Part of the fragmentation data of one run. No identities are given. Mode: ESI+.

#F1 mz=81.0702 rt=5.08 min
81.0703 = 100%, 79.0546 = 86%, 63.9681 = 6%, 60.0681 = 5%

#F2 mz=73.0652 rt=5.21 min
73.0652 = 100%, 55.0548 = 15%, 56.0501 = 13%, 56.9652 = 9%
65.1213 = 6%, 60.4269 = 6%, 58.8939 = 5%, 52.2510 = 5%
71.2778 = 5%

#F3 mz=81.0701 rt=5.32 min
81.0703 = 100%, 79.0547 = 82%, 56.9652 = 6%, 53.0392 = 5%
66.9261 = 5%

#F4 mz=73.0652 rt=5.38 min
73.0653 = 100%, 55.0548 = 41%, 56.0501 = 14%, 56.9654 = 11%
68.4855 = 8%, 57.1688 = 8%, 51.7332 = 8%, 70.9175 = 8%
68.6947 = 7%, 50.7660 = 7%

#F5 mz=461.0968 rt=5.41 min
281.1062 = 100%, 353.0917 = 30%, 359.0286 = 21%, 309.1021 = 13%
282.1112 = 9%, 404.4649 = 7%, 73.0475 = 6%, 198.0347 = 6%

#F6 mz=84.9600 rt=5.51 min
56.9655 = 100%, 84.9602 = 39%, 67.0171 = 10%

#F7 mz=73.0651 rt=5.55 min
73.0654 = 100%, 55.0549 = 38%, 56.0502 = 16%, 56.9654 = 14%
56.6879 = 6%, 57.0342 = 6%, 60.2634 = 6%

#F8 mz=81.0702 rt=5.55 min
81.0703 = 100%, 79.0547 = 73%, 53.0392 = 6%, 60.9037 = 5%

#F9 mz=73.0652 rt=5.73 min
73.0653 = 100%, 55.0548 = 26%, 56.9653 = 14%, 57.5057 = 8%

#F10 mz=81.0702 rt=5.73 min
81.0702 = 100%, 79.0547 = 81%, 72.9183 = 6%, 77.0934 = 6%

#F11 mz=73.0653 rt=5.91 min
73.0653 = 100%, 55.0548 = 22%, 56.9654 = 15%, 56.0501 = 14%
69.8787 = 8%, 68.7513 = 7%, 52.0440 = 7%, 50.8029 = 7%
51.8409 = 7%

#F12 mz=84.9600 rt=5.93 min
56.9654 = 100%, 84.9602 = 38%, 67.0548 = 20%, 67.0171 = 15%
57.0343 = 8%

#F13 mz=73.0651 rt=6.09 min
73.0653 = 100%, 55.0549 = 16%, 56.9654 = 12%, 56.0501 = 11%
65.4798 = 6%, 51.4120 = 6%

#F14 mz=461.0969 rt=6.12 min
281.1067 = 100%, 353.0923 = 47%, 309.1013 = 12%, 359.0243 = 11%
422.7162 = 8%, 184.2248 = 8%, 219.9881 = 8%, 90.0223 = 7%
83.0599 = 6%, 63.9779 = 5%

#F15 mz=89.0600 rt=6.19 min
72.0450 = 100%, 61.0290 = 16%, 56.9654 = 16%, 72.0813 = 9%
89.0600 = 8%

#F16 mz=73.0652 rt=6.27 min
73.0653 = 100%, 55.0549 = 18%, 56.0502 = 11%, 57.0343 = 8%
65.8658 = 7%, 60.2625 = 6%, 55.5844 = 6%, 55.4363 = 6%
68.6354 = 6%, 55.1356 = 6%, 57.2589 = 6%

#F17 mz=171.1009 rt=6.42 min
107.0856 = 100%, 125.0959 = 99%, 69.0704 = 99%, 153.0904 = 83%
171.0998 = 64%, 93.0702 = 48%, 109.1012 = 47%, 111.0803 = 46%
135.1167 = 45%, 95.0856 = 42%, 153.1269 = 42%, 81.0702 = 37%
83.0857 = 35%, 55.0547 = 30%, 89.0710 = 29%, 97.1013 = 28%
130.9662 = 28%, 97.0649 = 23%, 111.0442 = 14%, 67.0547 = 14%
99.0440 = 13%, 79.0546 = 13%, 84.9600 = 13%, 95.0494 = 12%
135.0803 = 12%, 71.0497 = 10%, 83.0497 = 10%, 125.1316 = 10%
72.0447 = 9%, 57.0702 = 9%, 88.9526 = 8%, 130.0082 = 8%
148.9760 = 8%, 153.0159 = 8%, 72.9377 = 7%, 109.0651 = 7%

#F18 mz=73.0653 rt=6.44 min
73.0652 = 100%, 55.0549 = 50%, 56.0499 = 13%, 51.9877 = 9%
66.0890 = 9%, 57.0076 = 9%

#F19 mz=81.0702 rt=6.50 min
81.0702 = 100%, 79.0546 = 71%, 53.0392 = 6%, 69.0986 = 6%
63.9784 = 5%

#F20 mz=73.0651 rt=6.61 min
73.0653 = 100%, 55.0548 = 43%, 56.0502 = 13%, 56.9654 = 10%
57.0338 = 10%, 51.4896 = 9%, 55.0580 = 8%, 54.1018 = 8%
63.9552 = 7%

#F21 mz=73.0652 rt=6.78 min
73.0653 = 100%, 55.0548 = 46%, 53.2438 = 10%, 50.6381 = 9%

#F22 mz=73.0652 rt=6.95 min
73.0654 = 100%, 55.0549 = 14%, 56.0501 = 13%, 54.2501 = 7%

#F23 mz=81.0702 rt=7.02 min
81.0703 = 100%, 79.0548 = 57%, 53.0393 = 8%

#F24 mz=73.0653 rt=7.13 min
73.0653 = 100%, 56.0500 = 18%, 62.6869 = 11%

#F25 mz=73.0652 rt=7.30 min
73.0653 = 100%, 55.0549 = 15%, 58.1280 = 8%, 60.2628 = 8%
69.8118 = 6%

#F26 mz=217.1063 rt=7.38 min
69.0704 = 100%, 217.1053 = 84%, 155.0699 = 84%, 173.0805 = 80%
135.0801 = 74%, 111.1169 = 62%, 111.0442 = 54%, 153.0906 = 26%
89.0600 = 22%, 107.0856 = 18%, 199.0969 = 17%, 181.0860 = 16%
125.0962 = 14%, 83.0497 = 13%, 93.0702 = 13%, 165.0911 = 12%
101.0600 = 12%, 163.0753 = 11%, 95.0859 = 11%, 111.0808 = 11%
121.1012 = 10%, 81.0704 = 10%, 55.0549 = 6%, 129.1273 = 5%
129.0547 = 5%, 79.0547 = 5%, 119.0855 = 5%, 67.0547 = 5%
123.0802 = 5%, 136.0840 = 5%, 71.0497 = 4%, 109.1014 = 4%
91.0546 = 4%, 137.0960 = 4%, 171.1016 = 4%, 183.1011 = 4%

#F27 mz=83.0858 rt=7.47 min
55.0549 = 100%, 56.0502 = 19%, 83.0862 = 15%, 80.0345 = 11%

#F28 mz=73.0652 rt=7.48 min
73.0653 = 100%, 56.0502 = 19%, 55.0548 = 17%, 59.7073 = 11%
65.0070 = 11%, 55.0492 = 10%, 62.1594 = 10%, 51.4950 = 10%

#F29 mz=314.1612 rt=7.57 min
314.1611 = 100%, 91.0545 = 46%, 149.0229 = 18%, 211.0984 = 5%
92.0578 = 5%, 197.0829 = 3%, 150.0258 = 3%, 182.0592 = 3%
254.1403 = 2%, 226.1453 = 2%, 210.0907 = 2%, 266.0879 = 1%
83.0493 = 1%, 196.0751 = 1%, 120.0806 = 1%, 223.0961 = 1%
84.0810 = 1%, 261.1115 = 1%, 159.0797 = 1%, 151.0385 = 1%
233.1164 = 1%, 163.0752 = 1%

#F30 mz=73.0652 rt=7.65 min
73.0654 = 100%, 55.0549 = 13%, 56.0500 = 11%, 60.2648 = 10%
50.6390 = 8%, 66.0506 = 7%, 59.3132 = 7%, 67.0217 = 7%

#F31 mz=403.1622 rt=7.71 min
289.0710 = 100%, 334.0918 = 55%, 290.0763 = 27%, 319.0805 = 27%
318.0734 = 26%, 261.0764 = 23%, 335.0981 = 17%, 262.0835 = 16%
263.0914 = 15%, 306.0973 = 12%, 214.1219 = 10%, 264.0997 = 6%
307.0825 = 5%, 162.0536 = 5%, 163.0614 = 5%, 386.1606 = 5%
203.0805 = 5%, 280.0819 = 5%, 278.1026 = 4%, 226.1234 = 4%
388.1391 = 3%, 336.1081 = 3%, 403.1671 = 2%, 144.0807 = 2%
291.0851 = 2%, 167.0706 = 2%, 246.0619 = 2%, 234.0903 = 2%
307.1105 = 2%, 177.0643 = 2%, 107.0488 = 2%, 380.1637 = 1%
176.0691 = 1%, 285.1833 = 1%, 316.0835 = 1%, 360.1439 = 1%

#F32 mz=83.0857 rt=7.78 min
55.0549 = 100%, 83.0857 = 8%, 63.9375 = 6%, 57.0445 = 5%

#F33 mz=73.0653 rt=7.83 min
73.0653 = 100%, 53.4145 = 18%, 70.9796 = 17%, 67.4816 = 16%
71.2915 = 15%, 63.6705 = 14%

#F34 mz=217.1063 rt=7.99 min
217.1046 = 100%, 69.0705 = 92%, 155.0698 = 90%, 173.0806 = 81%
111.1170 = 60%, 135.0801 = 51%, 111.0441 = 49%, 157.1008 = 22%
181.0853 = 22%, 83.0496 = 21%, 89.0600 = 20%, 159.1170 = 18%
199.1489 = 17%, 171.1167 = 16%, 119.0858 = 16%, 137.0958 = 15%
107.0859 = 15%, 93.0702 = 14%, 121.1015 = 14%, 125.0234 = 14%
143.0855 = 14%, 95.0859 = 13%, 181.1225 = 13%, 81.0704 = 13%
131.0855 = 12%, 169.0495 = 11%, 109.1014 = 11%, 199.0962 = 10%
133.1014 = 10%, 170.1910 = 10%, 199.1123 = 10%, 161.0956 = 7%
117.0702 = 7%, 97.0650 = 7%, 135.1167 = 7%, 155.1064 = 7%

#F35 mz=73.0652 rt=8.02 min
73.0653 = 100%, 56.0501 = 13%, 55.0549 = 10%, 53.0025 = 8%
50.1606 = 8%, 50.1155 = 8%

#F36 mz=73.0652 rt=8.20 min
73.0653 = 100%, 55.0549 = 13%, 50.6383 = 13%, 56.0501 = 12%
60.2647 = 10%

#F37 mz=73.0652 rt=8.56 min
73.0653 = 100%, 56.0503 = 14%, 55.0549 = 14%, 50.6376 = 10%
51.1320 = 10%, 56.7851 = 10%, 53.4143 = 9%, 58.2783 = 8%
60.1472 = 8%

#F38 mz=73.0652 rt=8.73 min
73.0654 = 100%, 56.0501 = 20%, 51.9030 = 13%, 53.7363 = 12%
60.3446 = 11%, 51.1737 = 11%

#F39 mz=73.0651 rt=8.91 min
73.0652 = 100%, 53.4162 = 11%, 69.4114 = 11%, 56.0501 = 10%
53.7914 = 10%

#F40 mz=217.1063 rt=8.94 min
125.0958 = 100%, 217.1047 = 79%, 173.0804 = 75%, 97.1013 = 74%
155.0697 = 65%, 69.0704 = 45%, 107.0854 = 38%, 111.0439 = 35%
135.0802 = 24%, 55.0549 = 22%, 83.0495 = 20%, 111.1169 = 20%
79.0548 = 20%, 153.0905 = 19%, 177.0906 = 14%, 83.0858 = 13%
67.0547 = 11%, 101.0599 = 10%, 171.1010 = 10%, 109.1013 = 10%
93.0702 = 10%, 117.0700 = 9%, 81.0703 = 9%, 199.0956 = 8%
199.1325 = 5%, 159.1165 = 4%, 171.1379 = 4%, 143.1067 = 4%
91.0545 = 4%, 129.0547 = 4%, 89.0602 = 4%, 175.1117 = 4%
161.0955 = 4%, 95.0858 = 4%, 171.1153 = 4%, 119.0857 = 3%

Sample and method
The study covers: Bacteria, Fungi
Mass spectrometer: Q Exactive Plus
Setting: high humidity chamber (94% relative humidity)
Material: building material coupon swab
Data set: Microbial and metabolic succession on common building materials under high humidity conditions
